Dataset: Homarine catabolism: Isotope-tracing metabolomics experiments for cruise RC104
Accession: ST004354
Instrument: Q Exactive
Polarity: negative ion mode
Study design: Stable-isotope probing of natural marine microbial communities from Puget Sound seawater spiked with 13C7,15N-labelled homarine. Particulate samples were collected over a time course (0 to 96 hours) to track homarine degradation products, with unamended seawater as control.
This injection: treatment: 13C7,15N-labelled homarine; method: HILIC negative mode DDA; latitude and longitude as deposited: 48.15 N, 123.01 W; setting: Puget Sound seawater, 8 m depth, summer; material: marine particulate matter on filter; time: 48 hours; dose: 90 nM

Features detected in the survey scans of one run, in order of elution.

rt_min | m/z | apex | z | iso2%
23.70 | 67.001 | 2.2e4 | - | -
23.70 | 179.065 | 2.1e4 | - | -
23.72 | 186.078 | 6.6e4 | - | -
23.72 | 155.035 | 3.1e4 | - | -
23.72 | 186.051 | 2.3e4 | - | -
23.74 | 131.043 | 2.9e4 | - | -
23.74 | 258.099 | 2.6e4 | - | -
23.74 | 73.039 | 2.6e4 | - | -
23.74 | 116.019 | 2.0e4 | - | -
23.76 | 106.016 | 4.4e4 | - | -
23.76 | 61.002 | 3.5e4 | - | -
23.76 | 135.981 | 2.0e4 | - | -
23.78 | 61.036 | 6.5e4 | - | -
23.78 | 137.047 | 2.4e4 | - | -
23.79 | 184.062 | 5.1e4 | - | -
23.79 | 174.077 | 4.2e4 | - | -
23.79 | 115.022 | 2.6e4 | - | -
23.81 | 162.049 | 3.1e4 | - | -
23.81 | 240.088 | 2.6e4 | - | -
23.81 | 203.068 | 2.5e4 | - | -
23.83 | 131.045 | 4.4e4 | - | -
23.83 | 204.088 | 4.1e4 | - | -
23.83 | 132.038 | 3.3e4 | - | -
23.83 | 212.236 | 3.0e4 | - | -
23.83 | 144.040 | 2.3e4 | - | -
23.83 | 127.039 | 2.2e4 | - | -
23.85 | 102.987 | 4.1e4 | - | -
23.85 | 140.053 | 3.5e4 | - | -
23.85 | 250.094 | 2.7e4 | - | -
23.85 | 146.046 | 2.5e4 | - | -
23.86 | 131.990 | 4.8e4 | - | -
23.86 | 124.058 | 3.5e4 | - | -
23.86 | 119.043 | 3.2e4 | - | -
23.86 | 139.025 | 2.7e4 | - | -
23.86 | 283.631 | 2.4e4 | - | -
23.88 | 117.029 | 5.3e4 | - | -
23.88 | 111.988 | 4.6e4 | - | -
23.88 | 262.094 | 4.3e4 | - | -
23.90 | 119.060 | 6.4e4 | - | -
23.90 | 67.000 | 3.3e4 | - | -
23.90 | 185.082 | 2.6e4 | - | -
23.90 | 194.067 | 2.4e4 | - | -
23.92 | 136.039 | 4.9e4 | - | -
23.92 | 63.999 | 4.4e4 | - | -
23.92 | 129.054 | 4.2e4 | - | -
23.92 | 99.988 | 4.2e4 | - | -
23.92 | 148.062 | 3.8e4 | - | -
23.92 | 92.966 | 3.6e4 | - | -
23.92 | 61.004 | 3.1e4 | - | -
23.92 | 260.078 | 3.0e4 | - | -
23.92 | 152.053 | 2.4e4 | - | -
23.92 | 256.946 | 2.3e4 | - | -
23.92 | 123.682 | 1.9e4 | - | -
23.93 | 83.993 | 1.0e5 | - | -
23.93 | 165.066 | 5.5e4 | - | -
23.93 | 151.069 | 4.5e4 | - | -
23.93 | 229.084 | 3.5e4 | - | -
23.93 | 110.071 | 2.5e4 | - | -
23.96 | 156.077 | 2.4e4 | - | -
23.98 | 156.056 | 4.2e4 | - | -
23.98 | 212.236 | 3.9e4 | - | -
23.98 | 216.052 | 2.7e4 | - | -
23.98 | 174.973 | 2.4e4 | - | -
24.00 | 203.093 | 5.0e4 | - | -
24.00 | 169.051 | 4.3e4 | - | -
24.00 | 111.038 | 4.1e4 | - | -
24.00 | 145.024 | 4.0e4 | - | -
24.00 | 147.038 | 3.2e4 | - | -
24.02 | 95.060 | 7.1e4 | - | -
24.02 | 238.948 | 5.5e4 | - | -
24.02 | 155.056 | 3.7e4 | - | -
24.02 | 152.082 | 3.5e4 | - | -
24.02 | 181.036 | 3.4e4 | - | -
24.02 | 224.067 | 3.3e4 | - | -
24.02 | 145.014 | 3.3e4 | - | -
24.02 | 198.955 | 2.9e4 | - | -
24.02 | 73.039 | 2.7e4 | - | -
24.02 | 121.998 | 2.5e4 | - | -
24.03 | 108.044 | 8.1e4 | - | -
24.03 | 219.088 | 6.8e4 | - | -
24.03 | 134.960 | 6.0e4 | - | -
24.03 | 186.051 | 3.9e4 | - | -
24.03 | 110.036 | 3.8e4 | - | -
24.03 | 204.041 | 3.7e4 | - | -
24.03 | 202.061 | 3.6e4 | - | -
24.03 | 228.069 | 3.0e4 | - | -
24.03 | 105.032 | 2.5e4 | - | -
24.03 | 222.062 | 2.0e4 | - | -
24.05 | 120.971 | 6.7e4 | - | -
24.05 | 107.037 | 6.4e4 | - | -
24.05 | 98.011 | 3.5e4 | - | -
24.05 | 183.067 | 3.5e4 | - | -
24.05 | 227.057 | 2.9e4 | - | -
24.05 | 156.029 | 2.8e4 | - | -
24.05 | 186.066 | 2.7e4 | - | -
24.05 | 163.070 | 2.2e4 | - | -
24.06 | 280.905 | 3.6e4 | - | -
24.06 | 89.034 | 3.4e4 | - | -
24.08 | 89.979 | 6.1e4 | - | -
24.08 | 146.046 | 4.5e4 | - | -
24.08 | 120.032 | 3.6e4 | - | -
24.08 | 123.066 | 3.0e4 | - | -
24.08 | 121.059 | 2.9e4 | - | -
24.08 | 153.077 | 2.7e4 | - | -
24.08 | 137.047 | 2.5e4 | - | -
24.09 | 99.007 | 6.3e4 | - | -
24.09 | 246.099 | 4.5e4 | - | -
24.09 | 141.049 | 3.8e4 | - | -
24.09 | 106.003 | 3.2e4 | - | -
24.11 | 214.072 | 4.4e4 | - | -
24.11 | 112.058 | 3.0e4 | - | -
24.13 | 124.027 | 4.0e4 | - | -
24.13 | 175.025 | 3.7e4 | - | -
24.13 | 230.104 | 3.4e4 | - | -
24.13 | 251.078 | 3.3e4 | - | -
24.13 | 109.998 | 2.8e4 | - | -
24.13 | 115.022 | 2.5e4 | - | -
24.15 | 100.022 | 5.4e4 | - | -
24.15 | 143.107 | 4.7e4 | - | -
24.15 | 124.022 | 3.7e4 | - | -
24.15 | 201.041 | 3.5e4 | - | -
24.15 | 406.858 | 3.4e4 | - | -
24.15 | 234.063 | 3.3e4 | - | -
24.15 | 143.070 | 2.6e4 | - | -
24.17 | 117.029 | 6.3e4 | - | -
24.17 | 131.045 | 6.3e4 | - | -
24.17 | 164.082 | 6.0e4 | - | -
24.17 | 84.044 | 5.5e4 | - | -
24.17 | 164.065 | 5.4e4 | - | -
24.17 | 176.082 | 5.3e4 | - | -
24.17 | 70.028 | 4.1e4 | - | -
24.17 | 231.088 | 4.0e4 | - | -
24.17 | 126.055 | 3.6e4 | - | -
24.17 | 140.053 | 3.0e4 | - | -
24.19 | 126.066 | 6.6e4 | - | -
24.19 | 147.055 | 6.5e4 | - | -
24.19 | 191.093 | 5.6e4 | - | -
24.19 | 164.057 | 5.1e4 | - | -
24.19 | 195.088 | 4.2e4 | - | -
24.19 | 129.091 | 4.1e4 | - | -
24.19 | 182.027 | 3.8e4 | - | -
24.19 | 226.073 | 3.5e4 | - | -
24.19 | 211.911 | 3.0e4 | - | -
24.19 | 204.077 | 2.9e4 | - | -
24.21 | 83.032 | 7.1e4 | - | -
24.21 | 174.041 | 5.6e4 | - | -
24.21 | 114.038 | 4.9e4 | - | -
24.21 | 204.052 | 4.4e4 | - | -
24.21 | 183.051 | 4.2e4 | - | -
24.21 | 135.043 | 4.1e4 | - | -
24.21 | 192.052 | 3.7e4 | - | -
24.21 | 115.002 | 2.4e4 | - | -
24.22 | 215.057 | 4.7e4 | - | -
24.22 | 125.046 | 4.6e4 | - | -
24.22 | 176.065 | 4.4e4 | - | -
24.22 | 229.073 | 3.9e4 | - | -
24.22 | 112.984 | 3.5e4 | - | -
24.22 | 156.029 | 2.8e4 | - | -
24.24 | 114.985 | 9.7e4 | - | -
24.24 | 106.016 | 9.0e4 | - | -
24.24 | 82.048 | 4.1e4 | - | -
24.24 | 129.066 | 2.8e4 | - | -
24.25 | 121.998 | 4.9e4 | - | -
24.25 | 64.005 | 4.3e4 | - | -
24.25 | 137.071 | 4.0e4 | - | -
24.27 | 139.033 | 4.1e4 | - | -
24.27 | 110.036 | 4.1e4 | - | -
24.29 | 141.965 | 9.2e4 | - | -
24.29 | 117.044 | 6.6e4 | - | -
24.29 | 125.054 | 5.1e4 | - | -
24.29 | 211.062 | 4.1e4 | - | -
24.30 | 169.024 | 7.2e4 | - | -
24.30 | 153.049 | 5.2e4 | - | -
24.30 | 105.018 | 5.2e4 | - | -
24.30 | 146.054 | 4.5e4 | - | -
24.30 | 196.035 | 3.4e4 | - | -
24.33 | 151.014 | 6.8e4 | - | -
24.33 | 178.025 | 5.8e4 | - | -
24.34 | 184.072 | 6.4e4 | - | -
24.34 | 313.902 | 5.3e4 | - | -
24.34 | 124.058 | 4.0e4 | - | -
24.36 | 103.002 | 8.8e4 | - | -
24.36 | 233.067 | 7.2e4 | - | -
24.36 | 208.072 | 7.2e4 | - | -
24.36 | 244.083 | 5.8e4 | - | -
24.36 | 142.050 | 5.5e4 | - | -
24.36 | 193.036 | 4.3e4 | - | -
24.38 | 106.015 | 9.8e4 | - | -
24.38 | 247.930 | 9.3e4 | - | -
24.38 | 124.998 | 7.7e4 | - | -
24.38 | 79.016 | 4.5e4 | - | -
24.38 | 237.062 | 4.1e4 | - | -
24.38 | 76.969 | 3.9e4 | - | -
24.39 | 232.083 | 9.3e4 | - | -
24.39 | 216.088 | 7.9e4 | - | -
24.39 | 160.062 | 7.9e4 | - | -
24.39 | 178.072 | 6.3e4 | - | -
24.39 | 304.403 | 5.9e4 | - | -
24.39 | 189.957 | 5.9e4 | - | -
24.39 | 224.067 | 4.5e4 | - | -
